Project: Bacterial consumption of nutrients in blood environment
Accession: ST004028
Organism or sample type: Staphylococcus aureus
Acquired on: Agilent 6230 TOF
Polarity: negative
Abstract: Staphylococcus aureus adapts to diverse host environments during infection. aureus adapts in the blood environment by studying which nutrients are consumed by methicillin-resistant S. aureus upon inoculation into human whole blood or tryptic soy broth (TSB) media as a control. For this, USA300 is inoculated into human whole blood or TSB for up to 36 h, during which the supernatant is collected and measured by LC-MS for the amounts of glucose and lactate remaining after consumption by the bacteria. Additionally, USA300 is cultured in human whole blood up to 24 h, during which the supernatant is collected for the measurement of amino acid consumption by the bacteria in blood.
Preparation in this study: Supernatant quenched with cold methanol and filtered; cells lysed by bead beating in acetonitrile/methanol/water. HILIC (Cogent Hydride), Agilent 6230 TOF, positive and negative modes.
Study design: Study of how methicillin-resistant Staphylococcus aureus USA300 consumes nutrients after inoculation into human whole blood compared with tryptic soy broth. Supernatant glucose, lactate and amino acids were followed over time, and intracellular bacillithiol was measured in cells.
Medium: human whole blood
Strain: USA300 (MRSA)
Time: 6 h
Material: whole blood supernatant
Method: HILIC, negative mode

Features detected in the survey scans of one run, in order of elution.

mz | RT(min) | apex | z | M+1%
153.973 | 5.24 | 1.1e4 | - | -
103.976 | 5.24 | 1.0e4 | - | -
197.045 | 5.24 | 9.6e3 | - | -
57.976 | 5.24 | 8.7e3 | - | -
257.060 | 5.26 | 3.5e4 | - | -
218.963 | 5.26 | 3.1e4 | - | -
160.955 | 5.26 | 1.9e4 | - | -
202.969 | 5.26 | 1.8e4 | - | -
371.990 | 5.26 | 1.4e4 | - | -
176.046 | 5.26 | 1.4e4 | - | -
439.978 | 5.26 | 1.4e4 | - | -
815.491 | 5.26 | 1.4e4 | - | -
356.072 | 5.26 | 1.3e4 | - | -
507.965 | 5.26 | 1.2e4 | - | -
126.055 | 5.26 | 1.0e4 | - | -
1053.622 | 5.26 | 8.2e3 | - | -
254.026 | 5.28 | 3.4e4 | - | -
229.120 | 5.28 | 3.0e4 | - | -
403.262 | 5.28 | 2.7e4 | 1 | 37
104.034 | 5.28 | 2.4e4 | - | -
328.183 | 5.28 | 2.3e4 | - | -
391.208 | 5.28 | 1.8e4 | - | -
65.999 | 5.28 | 1.5e4 | - | -
225.064 | 5.28 | 1.3e4 | - | -
240.011 | 5.28 | 1.2e4 | - | -
220.071 | 5.28 | 1.1e4 | - | -
240.090 | 5.28 | 1.1e4 | - | -
643.412 | 5.28 | 1.0e4 | 1 | 56
561.391 | 5.28 | 1.0e4 | - | -
831.571 | 5.28 | 9.9e3 | - | -
238.930 | 5.28 | 9.5e3 | - | -
330.193 | 5.28 | 9.4e3 | - | -
104.955 | 5.28 | 9.0e3 | - | -
201.117 | 5.28 | 8.4e3 | - | -
560.274 | 5.29 | 3.3e4 | - | -
136.984 | 5.29 | 3.2e4 | - | -
86.987 | 5.29 | 3.0e4 | - | -
162.075 | 5.29 | 2.8e4 | - | -
250.128 | 5.29 | 1.9e4 | - | -
314.170 | 5.29 | 1.8e4 | - | -
